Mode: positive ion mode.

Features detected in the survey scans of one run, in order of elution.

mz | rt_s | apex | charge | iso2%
325.212 | 462 | 5.8e4 | 1 | -
766.567 | 462 | 5.6e4 | 1 | -
335.165 | 462 | 2.7e4 | 1 | -
796.577 | 462 | 1.9e4 | 1 | -
740.547 | 462 | 1.6e4 | - | -
639.389 | 462 | 1.2e4 | 1 | 62
764.546 | 462 | 1.0e4 | - | -
461.189 | 462 | 9.2e3 | - | -
360.221 | 462 | 8.9e3 | - | -
725.830 | 462 | 8.7e3 | - | -
774.544 | 462 | 7.8e3 | - | -
896.534 | 462 | 6.9e3 | 1 | -
303.218 | 462 | 6.5e3 | - | -
850.551 | 462 | 2.8e4 | 1 | 22
361.234 | 462 | 1.9e4 | 1 | -
876.569 | 462 | 9.4e3 | 1 | -
357.298 | 463 | 9.1e3 | - | -
623.316 | 464 | 1.8e4 | - | -
415.231 | 464 | 6.5e3 | - | -
353.265 | 464 | 7.9e3 | - | -
185.114 | 464 | 7.9e3 | - | -
282.281 | 464 | 7.2e3 | - | -
415.236 | 464 | 6.7e3 | - | -
762.589 | 466 | 1.4e4 | - | -
510.356 | 467 | 4.4e4 | 1 | 4
210.127 | 468 | 8.0e3 | 1 | -
574.383 | 468 | 3.6e4 | 1 | -
104.107 | 468 | 8.1e3 | - | -
331.262 | 469 | 4.7e4 | 1 | -
387.182 | 469 | 1.1e4 | 1 | 38
375.228 | 469 | 3.1e4 | 1 | -
512.503 | 469 | 2.7e4 | 1 | 7
441.250 | 469 | 6.9e3 | - | -
357.302 | 470 | 4.7e4 | 1 | -
379.283 | 470 | 3.5e4 | 1 | -
265.253 | 470 | 3.1e4 | 1 | -
247.244 | 470 | 1.1e4 | 1 | -
536.370 | 470 | 5.3e4 | - | -
558.353 | 470 | 2.2e4 | 1 | -
494.317 | 470 | 8.6e3 | - | -
578.418 | 471 | 3.4e4 | 1 | -
289.254 | 471 | 1.6e4 | 1 | -
363.182 | 471 | 5.8e4 | 1 | 33
351.227 | 471 | 2.3e4 | 1 | -
600.400 | 471 | 2.2e4 | 1 | -
345.210 | 471 | 9.1e3 | 1 | -
850.558 | 471 | 8.2e3 | 1 | 30
538.343 | 471 | 7.3e3 | 1 | -
812.550 | 472 | 9.6e3 | 1 | -
371.102 | 472 | 6.0e4 | - | -
355.070 | 472 | 4.9e4 | 1 | -
372.100 | 472 | 1.7e4 | - | -
373.099 | 472 | 1.2e4 | 1 | -
718.543 | 473 | 7.1e3 | - | -
223.066 | 473 | 6.9e3 | - | -
575.105 | 473 | 6.7e3 | 1 | 39
90.508 | 473 | 4.2e4 | - | -
91.505 | 473 | 1.6e4 | - | -
165.991 | 473 | 1.1e4 | - | -
427.304 | 473 | 7.1e3 | - | -
100.957 | 473 | 6.9e3 | - | -
406.265 | 474 | 6.4e3 | - | -
665.464 | 474 | 7.8e3 | - | -
141.984 | 475 | 3.7e4 | - | -
99.513 | 475 | 1.3e4 | - | -
98.961 | 475 | 1.8e4 | - | -
708.488 | 475 | 1.2e4 | - | -
718.551 | 475 | 6.8e3 | - | -
867.541 | 476 | 1.1e4 | - | -
186.981 | 476 | 6.3e3 | - | -
184.985 | 476 | 1.6e4 | - | -
140.996 | 476 | 1.4e4 | - | -
143.959 | 476 | 9.4e3 | - | -
472.363 | 476 | 7.5e3 | - | -
718.539 | 476 | 6.5e3 | - | -
428.334 | 476 | 8.8e3 | - | -
328.320 | 477 | 1.0e4 | - | -
538.329 | 479 | 3.3e4 | 1 | -
494.587 | 479 | 2.5e4 | 1 | -
473.302 | 479 | 8.4e3 | 1 | -
322.347 | 479 | 7.2e3 | 1 | -
536.408 | 479 | 8.8e3 | - | -
279.093 | 480 | 4.9e4 | 1 | -
125.985 | 480 | 2.6e4 | - | -
393.213 | 480 | 8.3e3 | - | -
377.242 | 481 | 4.1e4 | 1 | -
387.199 | 481 | 9.2e3 | - | -
389.199 | 481 | 4.3e4 | 1 | 35
496.370 | 481 | 1.9e4 | 1 | -
564.340 | 481 | 1.1e4 | 1 | -
518.355 | 481 | 1.1e4 | 1 | -
354.284 | 481 | 6.8e3 | - | -
728.581 | 481 | 6.1e3 | - | -
744.568 | 481 | 1.8e4 | - | -
748.526 | 481 | 1.1e4 | - | -
562.419 | 481 | 8.4e3 | 1 | -
488.358 | 482 | 3.2e4 | 1 | -
759.570 | 482 | 1.5e4 | - | -
196.314 | 482 | 6.7e3 | - | -
194.153 | 482 | 1.8e4 | - | -
577.414 | 482 | 1.4e4 | - | -
762.590 | 482 | 1.7e4 | - | -
184.073 | 482 | 1.5e4 | - | -
538.424 | 483 | 2.1e4 | 1 | -
708.491 | 483 | 1.0e4 | - | -
718.549 | 483 | 7.5e3 | - | -
540.534 | 483 | 2.3e4 | 1 | 6
560.405 | 483 | 1.3e4 | 1 | -
229.139 | 483 | 9.3e3 | - | -
564.436 | 485 | 1.6e4 | 1 | 9
372.293 | 485 | 1.9e4 | 1 | 7
395.221 | 486 | 3.7e4 | 1 | 33
779.534 | 486 | 2.8e4 | - | -
586.420 | 486 | 2.1e4 | 1 | -
770.500 | 486 | 1.0e4 | - | -
546.392 | 488 | 3.7e4 | 1 | 7
547.392 | 488 | 9.7e3 | 1 | -
339.288 | 488 | 9.8e3 | 1 | -
493.312 | 489 | 5.0e4 | 1 | -
405.261 | 489 | 3.5e4 | - | -
581.366 | 489 | 3.3e4 | 1 | 6
568.374 | 489 | 2.4e4 | 1 | 6
741.535 | 489 | 1.5e4 | - | -
339.182 | 489 | 1.5e4 | 1 | 38
762.602 | 489 | 1.4e4 | - | -
610.420 | 489 | 8.5e3 | 1 | -
848.542 | 489 | 7.5e3 | 1 | -
812.558 | 489 | 4.9e4 | 1 | 27
449.288 | 489 | 4.5e4 | 1 | 4
537.341 | 489 | 4.2e4 | - | -
265.253 | 489 | 4.0e4 | 1 | 4
701.557 | 489 | 3.6e4 | 1 | -
834.595 | 489 | 3.6e4 | 1 | 18
802.535 | 489 | 3.5e4 | - | -
850.552 | 489 | 3.1e4 | 1 | 28
495.246 | 489 | 3.1e4 | 1 | -
740.543 | 489 | 2.9e4 | - | -
794.591 | 489 | 2.5e4 | 1 | 93
473.264 | 489 | 2.5e4 | 1 | -
792.568 | 489 | 2.2e4 | - | -
413.266 | 489 | 2.2e4 | 1 | -
380.208 | 489 | 2.0e4 | 1 | 41
798.542 | 489 | 1.8e4 | - | -
804.839 | 489 | 1.7e4 | - | -
725.830 | 489 | 1.5e4 | - | -
808.873 | 489 | 1.3e4 | - | -
872.537 | 489 | 1.2e4 | 1 | 14
783.074 | 489 | 1.1e4 | - | -
742.548 | 489 | 1.1e4 | 1 | -
771.498 | 489 | 1.1e4 | 1 | 18
666.480 | 489 | 1.1e4 | 1 | -
820.523 | 489 | 1.0e4 | 1 | 58
301.075 | 489 | 1.0e4 | 1 | -
816.580 | 489 | 9.5e3 | - | -
764.547 | 489 | 9.4e3 | - | -
898.552 | 489 | 9.3e3 | 1 | 16
846.531 | 489 | 9.1e3 | 1 | -
433.270 | 489 | 8.3e3 | - | -
793.561 | 489 | 8.1e3 | - | -
745.478 | 489 | 7.9e3 | 1 | 31
830.855 | 489 | 7.8e3 | - | -
465.236 | 489 | 7.6e3 | - | -
378.209 | 489 | 7.5e3 | 1 | -
818.595 | 489 | 6.4e3 | 1 | -
856.579 | 489 | 3.7e4 | 1 | 18
625.392 | 489 | 2.3e4 | 1 | 8
681.576 | 489 | 1.6e4 | 1 | 12
876.570 | 489 | 8.5e3 | 1 | 39
359.240 | 489 | 7.6e3 | - | -
247.241 | 489 | 7.2e3 | 1 | -
700.499 | 489 | 7.2e3 | - | -
437.190 | 489 | 7.0e3 | - | -
327.224 | 489 | 6.4e3 | - | -
651.566 | 490 | 1.0e4 | 1 | 12
612.433 | 491 | 6.6e3 | 1 | -
365.302 | 492 | 9.7e3 | 1 | -
590.452 | 492 | 7.7e3 | 1 | -
184.985 | 493 | 1.1e4 | - | -
310.310 | 493 | 3.4e4 | 1 | -
383.204 | 493 | 1.3e4 | - | -
351.289 | 493 | 6.2e3 | - | -
284.295 | 494 | 4.0e4 | 1 | -
473.296 | 494 | 1.4e4 | 1 | -
451.317 | 494 | 8.5e3 | 1 | -
236.073 | 494 | 6.8e3 | - | -
762.588 | 494 | 1.1e4 | - | -
494.565 | 494 | 8.7e3 | 1 | -
357.137 | 496 | 8.4e3 | - | -
166.105 | 496 | 6.3e3 | - | -
336.325 | 498 | 6.3e3 | 1 | -
752.518 | 498 | 6.4e3 | - | -
472.362 | 498 | 6.1e3 | - | -
354.284 | 499 | 8.2e3 | - | -
229.139 | 499 | 1.0e4 | - | -
229.142 | 500 | 9.7e3 | - | -
428.335 | 500 | 6.9e3 | 1 | 10
372.292 | 501 | 1.3e4 | 1 | 8
341.304 | 502 | 2.1e4 | 1 | -
633.149 | 503 | 4.5e4 | 1 | 37
355.070 | 503 | 2.7e4 | 1 | -
